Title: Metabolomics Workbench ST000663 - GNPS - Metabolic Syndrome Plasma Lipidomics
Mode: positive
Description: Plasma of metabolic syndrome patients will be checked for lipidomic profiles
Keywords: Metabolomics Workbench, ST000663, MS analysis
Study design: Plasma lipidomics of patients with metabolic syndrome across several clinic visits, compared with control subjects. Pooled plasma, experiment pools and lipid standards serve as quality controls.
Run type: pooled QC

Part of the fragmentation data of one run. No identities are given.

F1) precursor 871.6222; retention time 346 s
**m (5-30%)** 88.1141,431.0979,703.5753,811.4991,854.2625
**s (>30%)** 184.0730,698.0430,703.5587,756.5427,811.4755

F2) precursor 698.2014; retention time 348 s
**w (<5%)** 135.0623,215.0871,453.0534
**m (5-30%)** 259.0899,391.0310,525.0828
**s (>30%)** 197.0788,603.1298,698.2042

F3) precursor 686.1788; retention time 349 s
**m (5-30%)** 223.0619,266.9974,281.0501,297.0813,341.0185,429.0874,445.1158
**s (>30%)** 355.0695,371.1004,686.1771

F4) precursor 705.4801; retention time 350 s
**w (<5%)** 125.0002
**m (5-30%)** 185.0758,186.0778
**s (>30%)** 184.0730

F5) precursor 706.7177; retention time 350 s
**w (<5%)** 187.0806
**m (5-30%)** 688.5688
**s (>30%)** 184.0731,185.0764,186.0776

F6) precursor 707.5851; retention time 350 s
**w (<5%)** 187.0789,704.5668
**m (5-30%)** 184.0732,185.0759,186.0770
**s (>30%)** 707.5835

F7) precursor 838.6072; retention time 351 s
**w (<5%)** 355.0715
**m (5-30%)** 184.0733,838.6000
**s (>30%)** 780.5485

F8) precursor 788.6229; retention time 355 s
**w (<5%)** 599.4995,605.5057,728.5207,776.5738,777.5859,782.5662
**m (5-30%)** 184.0728,603.5279,647.5003
**s (>30%)** 788.6196

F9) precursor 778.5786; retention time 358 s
**m (5-30%)** 355.0685,357.0682,371.0980,373.1003,743.1892
**s (>30%)** 184.0733,595.4700,719.4613,756.5518,757.5531

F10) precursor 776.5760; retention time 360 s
**w (<5%)** 281.0533,341.0159,429.0896,445.1193,503.1081,741.1909
**m (5-30%)** 184.0731,355.0692,371.1015
**s (>30%)** 776.5769

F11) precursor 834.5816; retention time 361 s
**w (<5%)** 565.3721,578.3833,634.4420,678.4708,688.4908,734.4927,788.5798
**m (5-30%)** 184.0734
**s (>30%)** 689.4980,834.5863

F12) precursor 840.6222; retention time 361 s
**m (5-30%)** 184.0728,357.0705,805.1633
**s (>30%)** 782.5668

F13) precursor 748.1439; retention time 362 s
**m (5-30%)** 417.0398,491.0496,563.0850
**s (>30%)** 184.0726,297.0801,341.0314,528.5085,551.0168,563.0624,731.1283

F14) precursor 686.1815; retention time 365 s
**w (<5%)** 299.0605,373.0798
**m (5-30%)** 223.0629,266.9984,281.0501,297.0809,429.0869
**s (>30%)** 355.0692,371.1014,686.1808

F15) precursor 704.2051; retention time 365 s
**m (5-30%)** 223.0625,281.0501,341.0188,357.0698,429.0662,429.0970
**s (>30%)** 184.0732,355.0686,371.0998,704.2087

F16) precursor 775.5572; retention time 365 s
**w (<5%)** 184.0702,291.0400,478.3309,550.3126,640.2568,647.4531
**m (5-30%)** 522.5085,550.3464,623.4910
**s (>30%)** 775.5519

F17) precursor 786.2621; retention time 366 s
**w (<5%)** 784.0821
**m (5-30%)** 184.0706,185.0779,281.0510,355.0686,400.9928,735.1920,769.2537
**s (>30%)** 751.2267,786.2656

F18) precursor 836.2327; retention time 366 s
**m (5-30%)** 184.0748,281.0533,341.0116,371.1004,429.0846,503.1090,635.4507,801.1572
**s (>30%)** 355.0675,836.2267

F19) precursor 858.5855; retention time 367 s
**w (<5%)** 534.9612,578.3816,596.9792,673.0494,685.0555,833.5243
**m (5-30%)** 184.0719,633.4301,673.4626
**s (>30%)** 858.5852

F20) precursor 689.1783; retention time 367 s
**m (5-30%)** 282.0498,355.0694,371.1012
**s (>30%)** 356.0688,357.0675,358.0675,372.1033,373.1003,374.0990,689.1770

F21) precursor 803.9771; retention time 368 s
**w (<5%)** 784.5656
**m (5-30%)** 185.0759
**s (>30%)** 184.0728,782.5647,783.5720

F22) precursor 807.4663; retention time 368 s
**w (<5%)** 125.0003
**m (5-30%)** 185.0765,804.9708
**s (>30%)** 184.0736

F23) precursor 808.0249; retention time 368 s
**m (5-30%)** 125.0001,185.0764,804.9731
**s (>30%)** 184.0735

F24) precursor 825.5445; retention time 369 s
**w (<5%)** 623.4969,623.5128,697.4099,766.5450,808.5709
**m (5-30%)** 184.0726,478.3261,550.3277,807.5623
**s (>30%)** 825.5428

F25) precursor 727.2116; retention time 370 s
**w (<5%)** 59.0722,184.0867
**m (5-30%)** 59.0622,184.0728,718.4865
**s (>30%)** 727.2025

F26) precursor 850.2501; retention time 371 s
**m (5-30%)** 223.0634,503.1059
**s (>30%)** 281.0510,341.0173,355.0688,371.1003,429.0876,445.1189,815.2099,850.2451

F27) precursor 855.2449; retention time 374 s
**m (5-30%)** 355.0690,356.0682,357.0666,358.0670,359.0655,373.0985,374.0991,448.1167,820.2038
**s (>30%)** 855.2434

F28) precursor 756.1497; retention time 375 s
**s (>30%)** 184.0735

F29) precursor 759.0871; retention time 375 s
**m (5-30%)** 86.0978,125.0000,756.1343
**s (>30%)** 184.0728

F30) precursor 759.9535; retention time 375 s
**w (<5%)** 86.0975,184.8498,497.3402
**m (5-30%)** 124.9999,184.9618,757.1331
**s (>30%)** 184.0726,185.0749

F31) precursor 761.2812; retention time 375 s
**m (5-30%)** 124.9993,186.0773
**s (>30%)** 184.0728,185.0754

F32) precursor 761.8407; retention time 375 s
**w (<5%)** 187.0798
**m (5-30%)** 759.1333
**s (>30%)** 184.0728,185.0758,186.0770

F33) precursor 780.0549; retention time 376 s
**m (5-30%)** 185.0750
**s (>30%)** 184.0726,758.5643,759.5677,760.5679

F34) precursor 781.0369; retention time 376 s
**m (5-30%)** 185.0754,186.0759,575.4891,597.4815,721.4720
**s (>30%)** 184.0723,758.5669,759.5714,760.5674,761.5792

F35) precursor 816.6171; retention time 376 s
**m (5-30%)** 184.0720,783.5635
**s (>30%)** 758.5681

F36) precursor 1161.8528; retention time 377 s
**w (<5%)** 807.5651
**m (5-30%)** 184.0722,781.5529,784.5727,806.5706
**s (>30%)** 758.5667,759.5709,782.5626,783.5645

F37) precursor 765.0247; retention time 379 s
**s (>30%)** 579.5309,623.5002

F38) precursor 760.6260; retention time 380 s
**m (5-30%)** 186.0778,758.1292
**s (>30%)** 184.0735,185.0765

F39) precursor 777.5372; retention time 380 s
**m (5-30%)** 184.0712,281.0485,742.2055
**s (>30%)** 355.0693,356.0748,371.0968,372.0996,430.0944,760.5673,777.5428

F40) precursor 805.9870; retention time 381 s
**m (5-30%)** 786.5905
**s (>30%)** 184.0730,784.5818,785.5844

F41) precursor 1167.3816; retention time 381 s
**m (5-30%)** 184.0738,759.5673,785.5901,808.5815
**s (>30%)** 758.5659,784.5820

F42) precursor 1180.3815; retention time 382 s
**w (<5%)** 782.5671,809.5804
**m (5-30%)** 184.0728,759.5669,785.5847,808.5830
**s (>30%)** 758.5647,784.5823

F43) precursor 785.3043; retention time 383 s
**w (<5%)** 125.0004
**m (5-30%)** 185.0763
**s (>30%)** 184.0735

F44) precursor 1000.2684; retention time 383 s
**m (5-30%)** 223.0644,281.0527,297.0797,341.0202,429.0880,445.1259,595.1279
**s (>30%)** 355.0684,371.1000,1000.2614

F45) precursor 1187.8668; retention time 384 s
**m (5-30%)** 184.0730,773.5901,782.5706,807.5701,809.5894
**s (>30%)** 784.5839,785.5848,806.5627,808.5808,1187.8562

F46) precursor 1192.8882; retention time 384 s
**m (5-30%)** 184.0729,759.5695,782.5695,783.5713,809.5862
**s (>30%)** 758.5649,784.5824,785.5878,808.5820

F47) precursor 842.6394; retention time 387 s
**m (5-30%)** 184.0719,842.6278
**s (>30%)** 784.5814

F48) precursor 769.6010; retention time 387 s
**m (5-30%)** 184.0726,579.5347,628.5245,752.5529
**s (>30%)** 580.5351

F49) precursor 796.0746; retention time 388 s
**m (5-30%)** 623.4982,747.4954,766.5721,786.5864,787.5917,796.0792
**s (>30%)** 184.0731,579.5306,784.5803,785.5833

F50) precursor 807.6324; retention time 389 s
**w (<5%)** 185.0766,747.4938,786.5853,787.5872
**m (5-30%)** 624.5025,748.4963,784.5825,785.5826
**s (>30%)** 184.0729,807.6287

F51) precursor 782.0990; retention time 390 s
**m (5-30%)** 626.5222,731.6127,734.5588,735.5715,758.5823,761.5803,772.5709,773.5875,774.5797
**s (>30%)** 184.0713

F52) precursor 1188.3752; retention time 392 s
**m (5-30%)** 184.0733,767.5797,772.5692,773.5900,786.5951,810.5947
**s (>30%)** 766.5693,784.5844,785.5829,808.5698

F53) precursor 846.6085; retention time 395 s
**w (<5%)** 355.0803,505.0913,759.5792
**m (5-30%)** 184.0747,429.0934,786.4586,786.4827,811.1995,811.2332
**s (>30%)** 846.5960

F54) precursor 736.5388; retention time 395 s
**m (5-30%)** 185.0759,186.0771
**s (>30%)** 184.0732

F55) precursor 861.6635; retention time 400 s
**s (>30%)** 184.0724,760.5823,826.2507

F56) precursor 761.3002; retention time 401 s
**m (5-30%)** 125.0002,185.0759
**s (>30%)** 184.0731

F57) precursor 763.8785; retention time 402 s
**w (<5%)** 187.0802
**m (5-30%)** 761.1364
**s (>30%)** 184.0734,185.0763,186.0776

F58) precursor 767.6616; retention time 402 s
**m (5-30%)** 185.0758,625.5179,757.6151
**s (>30%)** 184.0731,626.5193,760.5804

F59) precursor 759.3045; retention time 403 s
**m (5-30%)** 185.0761
**s (>30%)** 184.0728

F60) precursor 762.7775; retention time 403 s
**w (<5%)** 124.9995
**m (5-30%)** 186.0769,760.1342
**s (>30%)** 184.0727,185.0755
